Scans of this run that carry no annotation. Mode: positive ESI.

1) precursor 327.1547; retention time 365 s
91.054	90
92.058	9
96.011	4
109.103	4
111.048	6
121.108	3
148.069	5
165.066	12
166.041	5
166.074	4
170.850	3
175.149	4
181.101	100
182.105	11
219.097	4
237.135	3
239.165	3
292.272	3
309.120	3
325.245	3

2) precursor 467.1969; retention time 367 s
101.059	37
107.087	31
143.070	41
198.959	27
224.936	8
233.087	23
239.129	31
242.891	23
242.954	82
259.177	30
307.182	18
311.106	39
312.093	42
320.134	18
335.136	21
354.661	7
355.081	100
356.275	22
367.138	33
379.213	11
386.299	30
409.245	18
410.313	20
419.246	18
431.302	31
443.150	26
446.158	9
446.470	15
449.309	37
451.259	25
462.153	23

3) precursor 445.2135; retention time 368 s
83.053	11
152.026	8
157.081	5
202.942	7
202.966	24
204.968	8
211.094	11
220.971	62
222.962	7
253.148	12
253.282	10
271.239	4
275.144	12
293.216	3
304.256	4
315.087	10
333.097	100
334.087	6
334.113	24
359.026	8
365.146	13
405.868	7
418.138	9
419.172	11
427.332	6
434.919	11
443.153	10

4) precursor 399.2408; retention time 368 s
101.062	28
101.091	18
143.018	23
193.920	19
199.076	63
209.089	23
232.210	22
242.063	19
255.161	24
263.124	18
266.125	31
285.053	14
291.184	21
299.164	100
317.198	23
319.246	26
330.123	16
340.155	30
365.177	17
397.143	26
397.297	20

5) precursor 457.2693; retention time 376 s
133.082	15
135.045	6
137.056	15
143.070	41
161.107	9
181.085	41
187.062	32
188.056	17
205.084	20
217.169	11
233.154	16
233.175	20
301.142	100
302.142	13
313.126	5
313.211	10
341.233	12
347.293	19
349.238	12
369.239	22
373.321	10
394.272	10
411.162	13
415.075	19
419.206	10
423.234	15
437.266	13
437.296	18
439.249	12
439.270	17
443.805	8
453.110	6
455.219	17
455.269	8
455.302	21
455.357	19

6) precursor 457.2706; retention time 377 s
125.029	4
139.015	5
155.104	3
163.111	4
163.148	4
179.053	5
181.085	6
189.162	5
195.094	4
200.202	6
201.069	4
213.083	5
253.132	6
265.141	5
267.114	3
293.190	6
295.054	4
301.140	16
302.140	3
337.185	3
342.168	3
349.237	3
371.261	4
380.199	3
391.102	4
393.266	4
409.017	6
413.256	3
413.331	3
421.337	3
437.259	3
439.229	3
453.752	3
455.175	4
455.289	6
457.275	100

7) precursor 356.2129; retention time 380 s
98.057	42
161.127	50
163.114	37
164.152	28
212.021	34
235.050	26
249.124	21
250.109	17
256.251	16
268.081	25
269.168	21
279.228	24
292.210	19
304.101	19
313.288	68
314.290	32
314.333	33
326.096	29
331.303	100
332.301	42
333.312	24
337.258	29
349.269	27
349.319	29
354.118	33
354.164	17
354.317	72

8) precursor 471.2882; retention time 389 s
157.077	5
185.131	4
198.066	4
200.904	2
201.076	2
205.160	4
217.116	4
223.081	3
227.139	5
267.124	4
273.112	4
316.122	2
329.189	3
338.251	1
348.031	1
356.955	3
360.068	1
371.290	2
407.344	4
427.315	5
437.404	2
443.303	4
449.100	3
453.285	4
468.832	1
469.256	1
471.294	100

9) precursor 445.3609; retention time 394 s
131.086	20
159.115	28
219.142	15
226.166	26
227.182	14
240.114	9
269.225	11
273.224	24
275.288	15
287.204	16
287.276	23
288.205	16
307.939	7
312.203	16
325.251	14
333.272	17
357.182	10
368.165	19
385.259	13
398.322	14
404.136	5
411.272	12
411.372	17
415.351	10
427.362	58
428.184	4
428.278	8
443.191	13
443.234	29
443.260	14
443.329	100
445.361	67

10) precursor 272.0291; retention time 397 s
83.080	10
109.100	9
124.118	9
135.013	7
142.091	9
149.131	9
167.994	100
169.988	13
193.191	7
201.952	7
212.968	8
219.202	11
220.211	10
227.126	8
235.133	11
237.212	9
253.143	3
253.228	5
254.222	11
270.171	7
272.031	94

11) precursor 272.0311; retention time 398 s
93.069	5
143.111	6
153.124	5
164.963	4
167.994	100
168.997	4
212.159	4
235.185	3
235.202	5
236.061	7
237.204	5
254.221	4
270.131	5
270.277	6
270.314	4
272.034	22

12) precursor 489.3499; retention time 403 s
205.157	5
443.351	13
471.348	7
487.292	6
487.360	100

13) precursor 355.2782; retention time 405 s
99.058	2
101.036	2
113.081	2
119.085	3
128.119	2
145.103	3
159.946	2
169.912	2
211.191	1
216.055	3
226.066	2
231.224	2
276.118	2
294.269	1
303.263	2
313.288	3
314.295	3
314.391	1
330.290	2
331.247	2
331.303	20
332.300	6
333.307	4
351.317	1
353.277	1
355.280	100

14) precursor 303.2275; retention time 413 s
107.084	55
137.096	17
147.114	94
153.092	49
167.105	46
169.107	47
170.007	41
175.146	47
187.134	39
207.132	37
215.065	46
221.146	42
226.163	47
239.229	19
242.049	63
243.201	27
267.219	61
272.237	26
281.211	37
282.047	19
285.221	100
285.941	36

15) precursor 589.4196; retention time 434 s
229.240	24
241.145	15
242.939	29
304.282	8
305.164	24
305.246	25
324.318	24
341.761	7
371.218	100
371.402	14
372.219	12
372.418	9
377.046	20
378.177	20
398.030	13
411.362	14
411.411	5
451.209	16
483.257	24
507.252	5
549.229	17
586.469	14
587.368	21
587.416	21
587.496	21
587.547	7

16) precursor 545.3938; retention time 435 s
173.080	4
228.126	3
231.082	4
235.997	3
245.115	3
263.120	3
265.088	5
265.133	5
284.157	5
302.102	4
302.894	2
342.069	4
371.173	3
371.220	5
372.170	2
404.230	4
407.105	3
487.179	2
501.355	4
509.298	2
534.525	2
542.505	3
543.254	4
543.637	1
545.401	100

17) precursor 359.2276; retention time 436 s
95.087	9
97.091	8
134.989	11
204.077	2
213.103	5
247.047	6
247.107	21
297.171	8
315.244	5
329.180	4
334.335	7
357.261	5
359.232	100

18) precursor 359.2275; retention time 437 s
134.981	6
157.092	2
175.089	3
213.109	2
230.115	2
233.087	4
244.177	2
247.064	2
247.108	36
248.111	3
265.116	1
279.228	2
283.226	2
303.099	2
309.243	2
317.256	2
354.890	1
357.238	2
357.320	4
359.233	100

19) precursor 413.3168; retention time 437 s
111.045	7
119.078	6
160.120	7
172.996	8
175.114	11
177.165	11
179.175	8
191.007	100
208.937	5
273.065	7
283.114	5
283.163	11
303.133	18
304.120	7
307.146	8
337.237	8
375.308	7
397.296	10
397.333	4
409.992	4
411.361	6

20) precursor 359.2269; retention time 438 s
95.091	2
123.115	1
134.955	2
134.980	8
141.092	1
152.132	2
162.906	2
179.083	2
232.071	1
247.105	28
248.110	5
265.111	1
265.249	1
268.264	2
288.138	1
311.322	1
323.301	1
359.231	100

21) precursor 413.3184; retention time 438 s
119.088	7
122.105	5
169.022	2
172.994	8
191.007	32
213.154	5
273.073	3
281.089	2
303.132	26
311.190	1
339.135	2
375.247	1
382.796	2
411.374	2
413.323	100

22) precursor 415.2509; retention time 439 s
103.077	4
143.063	4
147.117	5
163.150	5
165.165	5
191.008	90
271.125	4
286.286	3
303.132	13
326.251	3
356.357	4
374.307	5
378.230	4
413.262	9
413.324	100

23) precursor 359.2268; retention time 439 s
118.083	7
134.980	17
162.903	2
247.115	14
248.103	5
265.120	5
283.164	5
287.315	5
288.135	5
337.203	4
340.345	4
357.133	4
357.322	2
359.231	100

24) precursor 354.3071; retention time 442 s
75.029	8
117.062	7
147.087	9
169.047	6
231.142	5
233.109	5
251.264	6
253.287	6
296.145	6
303.290	5
307.267	6
308.282	7
311.277	8
313.176	9
313.289	32
314.016	6
319.291	7
329.280	6
331.186	9
331.305	100
332.264	5
332.304	24
333.304	5
334.151	7
337.239	7
349.287	8
352.303	4

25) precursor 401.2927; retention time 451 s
99.042	77
183.127	56
216.046	51
227.139	58
262.045	51
280.019	39
281.176	51
283.099	32
287.025	49
301.212	54
316.986	100
317.169	37
319.091	88
373.905	23
377.224	51
385.344	23
399.187	62
399.280	42

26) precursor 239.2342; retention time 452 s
83.086	60
85.086	17
95.052	5
95.084	100
109.099	53
110.093	28
111.120	29
123.117	18
124.121	21
127.141	11
137.130	57
165.157	19
165.176	19
179.063	15
234.046	11
237.106	15
239.234	77

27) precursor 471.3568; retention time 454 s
111.124	23
113.091	19
120.972	29
127.081	35
138.902	20
196.073	18
199.079	16
204.167	20
213.139	20
219.136	15
235.125	15
245.049	25
249.085	55
254.109	15
266.118	24
279.165	30
282.231	19
296.121	16
301.214	19
311.126	29
313.255	21
341.290	17
357.176	35
361.211	62
368.211	25
375.314	20
385.188	18
387.203	17
387.251	20
392.291	20
424.364	20
433.313	17
450.382	17
454.363	30
469.309	100
469.353	18

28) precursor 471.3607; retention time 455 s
167.068	2
173.066	3
183.098	2
189.161	2
195.048	3
209.110	2
215.125	1
233.090	2
245.054	3
249.075	4
271.198	2
296.151	2
327.189	1
341.167	2
345.215	1
351.190	1
361.176	2
361.227	2
362.216	2
395.187	2
415.267	2
426.361	3
435.332	2
453.300	1
454.343	2
455.258	1
456.412	2
468.853	1
469.093	2
469.200	1
469.284	6
469.338	1
471.366	100

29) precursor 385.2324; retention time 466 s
86.095	7
160.047	6
171.003	2
184.894	6
189.020	5
197.066	6
198.193	5
203.027	7
237.108	5
251.087	5
278.153	6
287.122	5
328.314	2
331.127	9
339.342	4
345.260	7
347.163	5
351.245	3
367.362	7
381.468	2
383.245	5
383.289	3
383.319	7
385.237	100

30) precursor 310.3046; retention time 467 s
121.090	62
153.124	72
167.150	91
170.147	61
181.156	35
198.183	37
226.220	100
233.225	48
263.131	59
293.280	61
294.287	44

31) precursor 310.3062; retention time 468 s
91.052	12
95.083	15
97.069	13
100.110	8
109.104	12
127.146	5
143.105	12
156.136	10
168.173	7
221.074	7
271.267	57
276.279	11
293.276	13
294.285	9
310.307	100

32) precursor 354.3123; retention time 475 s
95.018	9
99.060	13
111.065	4
113.079	7
129.072	8
131.098	8
145.105	6
175.157	6
185.158	9
223.102	7
251.039	4
252.280	4
313.290	26
314.284	8
331.251	7
331.302	100
331.903	3
332.256	4
332.300	43
333.302	15
334.312	5
349.329	9
350.316	5

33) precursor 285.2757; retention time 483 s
97.027	9
103.043	5
114.975	5
115.073	10
149.130	16
163.150	10
171.100	6
177.163	8
182.087	9
188.175	6
223.246	8
234.121	2
243.893	7
261.247	6
269.142	10
279.901	5
283.235	7
283.274	8
285.273	100

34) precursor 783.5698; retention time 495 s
393.298	100
394.300	21
413.265	45
414.274	14
415.272	4

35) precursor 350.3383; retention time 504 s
83.022	2
97.066	3
181.075	3
231.023	2
277.128	4
324.141	2
348.288	3
350.343	100

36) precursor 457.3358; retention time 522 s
137.010	12
169.122	7
201.153	7
211.208	4
233.091	31
237.183	9
253.003	3
256.116	7
261.075	9
285.164	5
296.157	12
310.189	13
345.178	6
345.214	9
345.397	6
346.229	10
348.167	9
416.781	8
455.271	7
455.304	5
457.337	100

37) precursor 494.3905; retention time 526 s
98.985	100
113.133	8
211.110	15
323.235	16
435.360	12
436.364	3
457.341	9

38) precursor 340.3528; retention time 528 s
95.079	11
97.103	9
102.083	5
116.109	9
121.093	13
135.110	6
137.061	11
163.146	26
167.140	10
191.076	10
198.185	8
207.062	16
210.264	5
263.238	14
284.291	11
303.297	14
321.319	22
322.317	5
338.166	8
338.231	5
338.341	100

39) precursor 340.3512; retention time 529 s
88.093	7
98.108	8
100.076	11
109.027	8
123.039	11
123.114	9
135.106	6
142.128	12
151.077	9
163.073	9
200.197	6
208.213	8
209.075	8
223.101	10
238.112	8
240.229	6
248.214	7
251.147	9
251.236	6
254.245	8
257.117	10
265.895	11
270.254	7
279.302	8
281.108	8
282.052	8
283.147	9
303.306	13
304.317	12
305.048	5
321.315	22
322.312	20
338.342	100

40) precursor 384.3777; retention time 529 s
95.088	5
97.099	8
98.103	10
100.075	9
109.102	6
113.097	5
125.101	9
151.110	5
167.031	8
184.169	5
196.045	6
213.084	7
240.269	7
241.062	5
242.194	2
255.121	6
310.350	5
320.322	5
341.368	13
366.332	10
366.381	14
367.346	6
384.382	100

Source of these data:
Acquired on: maXis
Preparation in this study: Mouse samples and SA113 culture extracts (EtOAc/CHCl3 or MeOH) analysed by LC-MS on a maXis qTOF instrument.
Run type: medium control
Extract: ethyl acetate/chloroform
Strain: SA113
Project: Staphylococcus aureus SA113 - Mice atopic dermatitis experiments
Keywords: atopic dermatitis, Staphylococcus aureus
